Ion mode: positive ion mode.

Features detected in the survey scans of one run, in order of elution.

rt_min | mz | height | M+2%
13.25 | 375.263 | 3.4e1 | -
13.25 | 654.277 | 3.4e1 | -
13.26 | 637.268 | 1.3e2 | -
13.26 | 687.267 | 4.8e1 | -
13.26 | 653.270 | 4.4e1 | -
13.27 | 177.054 | 6.8e1 | -
13.27 | 770.460 | 3.5e1 | -
13.28 | 621.272 | 1.0e2 | -
13.28 | 409.267 | 4.3e1 | -
13.28 | 641.288 | 7.4e1 | -
13.28 | 659.301 | 5.7e1 | -
13.28 | 753.280 | 4.8e1 | -
13.28 | 408.265 | 4.1e1 | -
13.29 | 392.271 | 9.0e1 | -
13.29 | 142.988 | 3.0e1 | -
13.30 | 654.266 | 4.4e1 | -
13.30 | 140.975 | 4.1e1 | -
13.31 | 687.278 | 5.2e1 | -
13.31 | 137.966 | 3.3e1 | -
13.31 | 100.959 | 3.1e1 | -
13.32 | 393.274 | 6.1e1 | -
13.32 | 133.977 | 4.0e1 | -
13.32 | 738.507 | 3.1e1 | -
13.33 | 707.282 | 4.0e1 | -
13.34 | 617.419 | 5.3e1 | -
13.35 | 691.290 | 5.3e1 | -
13.35 | 245.881 | 4.8e1 | -
13.35 | 738.513 | 3.6e1 | -
13.35 | 441.223 | 3.5e1 | -
13.37 | 621.274 | 9.6e1 | -
13.37 | 721.281 | 3.6e1 | -
13.38 | 631.405 | 4.6e1 | -
13.38 | 261.219 | 3.3e1 | -
13.38 | 669.278 | 3.0e1 | -
13.39 | 705.282 | 7.2e1 | -
13.39 | 600.418 | 4.3e1 | -
13.39 | 142.991 | 3.5e1 | -
13.40 | 391.283 | 4.4e1 | -
13.40 | 425.215 | 3.3e1 | -
13.42 | 688.279 | 4.3e1 | -
13.43 | 674.291 | 6.8e1 | -
13.43 | 646.436 | 3.8e1 | -
13.44 | 645.441 | 6.7e1 | -
13.44 | 654.273 | 3.9e1 | -
13.44 | 335.152 | 3.7e1 | -
13.44 | 629.434 | 3.7e1 | -
13.45 | 857.551 | 3.0e1 | -
13.45 | 613.411 | 8.6e1 | -
13.45 | 449.212 | 8.0e1 | -
13.45 | 649.413 | 3.1e1 | -
13.46 | 448.212 | 1.2e2 | -
13.46 | 627.434 | 9.1e1 | -
13.46 | 381.247 | 3.7e1 | -
13.47 | 471.207 | 1.1e2 | -
13.47 | 571.474 | 7.8e1 | -
13.47 | 856.547 | 5.7e1 | -
13.47 | 595.406 | 5.6e1 | -
13.47 | 186.981 | 5.1e1 | -
13.47 | 669.278 | 3.8e1 | -
13.47 | 753.291 | 3.4e1 | -
13.48 | 671.273 | 1.2e2 | -
13.48 | 690.289 | 6.4e1 | -
13.48 | 597.403 | 4.4e1 | -
13.48 | 770.474 | 3.1e1 | -
13.48 | 670.278 | 3.1e1 | -
13.49 | 645.431 | 5.5e1 | -
13.49 | 631.397 | 4.9e1 | -
13.49 | 581.408 | 4.0e1 | -
13.49 | 142.989 | 3.6e1 | -
13.49 | 113.015 | 3.1e1 | -
13.50 | 905.494 | 6.3e1 | -
13.50 | 659.276 | 4.4e1 | -
13.50 | 629.440 | 3.4e1 | -
13.50 | 623.286 | 3.0e1 | -
13.50 | 672.282 | 7.5e1 | -
13.50 | 600.427 | 6.1e1 | -
13.50 | 605.280 | 3.8e1 | -
13.50 | 618.426 | 3.4e1 | -
13.50 | 653.271 | 3.0e1 | -
13.51 | 658.293 | 1.2e2 | -
13.51 | 559.401 | 1.2e2 | -
13.51 | 621.266 | 8.9e1 | -
13.51 | 600.416 | 5.8e1 | -
13.51 | 449.714 | 3.8e1 | -
13.51 | 703.448 | 3.4e1 | -
13.52 | 140.996 | 6.5e1 | -
13.53 | 687.280 | 6.4e1 | -
13.53 | 632.414 | 4.8e1 | -
13.53 | 895.273 | 3.5e1 | -
13.53 | 686.278 | 3.4e1 | -
13.53 | 787.321 | 3.4e1 | -
13.54 | 632.401 | 4.7e1 | -
13.55 | 281.064 | 9.5e1 | -
13.55 | 375.668 | 8.4e1 | -
13.55 | 906.493 | 3.4e1 | -
13.55 | 732.563 | 3.3e1 | -
13.55 | 706.291 | 3.2e1 | -
13.56 | 641.287 | 8.5e1 | -
13.56 | 749.342 | 6.5e1 | -
13.56 | 447.269 | 3.1e1 | -
13.56 | 532.373 | 9.9e1 | -
13.56 | 724.466 | 5.4e1 | -
13.56 | 688.280 | 3.6e1 | -
13.56 | 816.423 | 3.2e1 | -
13.56 | 472.213 | 3.0e1 | -
13.57 | 693.425 | 1.2e2 | 18
13.57 | 608.260 | 1.0e2 | -
13.57 | 861.503 | 8.7e1 | -
13.57 | 721.380 | 6.6e1 | -
13.57 | 738.503 | 6.4e1 | -
13.57 | 634.418 | 5.5e1 | -
13.58 | 635.412 | 3.0e1 | -
13.59 | 615.412 | 1.2e2 | -
13.59 | 376.167 | 1.1e2 | -
13.59 | 716.412 | 1.0e2 | -
13.59 | 710.453 | 9.1e1 | -
13.59 | 795.362 | 8.6e1 | -
13.59 | 731.381 | 8.4e1 | -
13.59 | 675.412 | 7.4e1 | -
13.59 | 895.282 | 4.2e1 | -
13.59 | 707.301 | 3.8e1 | -
13.59 | 297.084 | 3.0e1 | -
13.60 | 617.420 | 7.3e1 | -
13.60 | 606.256 | 5.4e1 | -
13.60 | 857.534 | 4.6e1 | -
13.60 | 751.341 | 3.7e1 | -
13.60 | 816.409 | 3.1e1 | -
13.61 | 470.291 | 4.5e1 | -
13.61 | 471.711 | 4.3e1 | -
13.61 | 798.492 | 4.2e1 | -
13.61 | 900.538 | 4.1e1 | -
13.61 | 391.276 | 3.5e1 | -
13.61 | 376.669 | 3.8e1 | -
13.62 | 628.445 | 5.0e1 | -
13.62 | 223.990 | 3.7e1 | -
13.64 | 861.495 | 9.4e1 | -
13.64 | 662.444 | 3.5e1 | -
13.66 | 716.414 | 1.1e2 | -
13.66 | 641.447 | 3.5e1 | -
13.66 | 743.488 | 3.4e1 | -
13.66 | 142.991 | 3.1e1 | -
13.67 | 613.412 | 6.5e1 | -
13.67 | 595.262 | 5.0e1 | -
13.67 | 448.716 | 4.7e1 | -
13.67 | 487.309 | 3.5e1 | -
13.67 | 722.375 | 3.4e1 | -
13.67 | 676.415 | 3.2e1 | -
13.67 | 631.392 | 6.1e1 | -
13.68 | 280.263 | 1.0e2 | -
13.68 | 140.996 | 7.2e1 | -
13.68 | 600.430 | 6.1e1 | -
13.68 | 672.275 | 6.0e1 | -
13.69 | 637.275 | 4.7e1 | -
13.69 | 749.343 | 4.7e1 | -
13.69 | 717.410 | 3.8e1 | -
13.69 | 653.263 | 3.4e1 | -
13.70 | 789.358 | 3.1e1 | -
13.71 | 658.293 | 7.4e1 | -
13.71 | 659.311 | 5.5e1 | -
13.71 | 654.265 | 4.9e1 | -
13.71 | 706.277 | 3.4e1 | -
13.71 | 785.312 | 3.3e1 | -
13.71 | 113.016 | 3.0e1 | -
13.72 | 376.669 | 3.6e1 | -
13.72 | 671.283 | 1.0e2 | -
13.72 | 703.291 | 6.2e1 | -
13.72 | 724.460 | 5.3e1 | -
13.72 | 797.345 | 3.6e1 | -
13.73 | 470.283 | 5.1e1 | -
13.73 | 674.292 | 4.3e1 | -
13.73 | 609.278 | 3.8e1 | -
13.73 | 533.365 | 3.2e1 | -
13.74 | 138.979 | 9.4e1 | -
13.74 | 733.392 | 3.7e1 | -
13.74 | 721.375 | 3.5e1 | -
13.74 | 712.458 | 3.4e1 | -
13.76 | 608.266 | 9.4e1 | -
13.76 | 637.265 | 5.4e1 | -
13.76 | 595.253 | 4.2e1 | -
13.77 | 710.449 | 7.2e1 | -
13.77 | 670.298 | 6.1e1 | -
13.77 | 707.291 | 3.5e1 | -
13.77 | 669.288 | 3.3e1 | -
13.77 | 739.497 | 3.2e1 | -
13.78 | 613.475 | 4.1e1 | -
13.78 | 182.963 | 1.1e2 | -
13.78 | 243.885 | 9.8e1 | -
13.79 | 687.286 | 5.3e1 | -
13.79 | 717.405 | 3.9e1 | -
13.79 | 650.413 | 3.7e1 | -
13.79 | 672.436 | 3.2e1 | -
13.80 | 280.262 | 1.1e2 | -
13.80 | 673.442 | 3.2e1 | -
13.81 | 673.290 | 7.0e1 | -
13.81 | 632.408 | 6.0e1 | -
13.81 | 575.401 | 3.6e1 | -
13.82 | 658.299 | 4.5e1 | -
13.82 | 381.241 | 4.1e1 | -
13.82 | 181.122 | 4.1e1 | -
13.82 | 801.471 | 3.8e1 | -
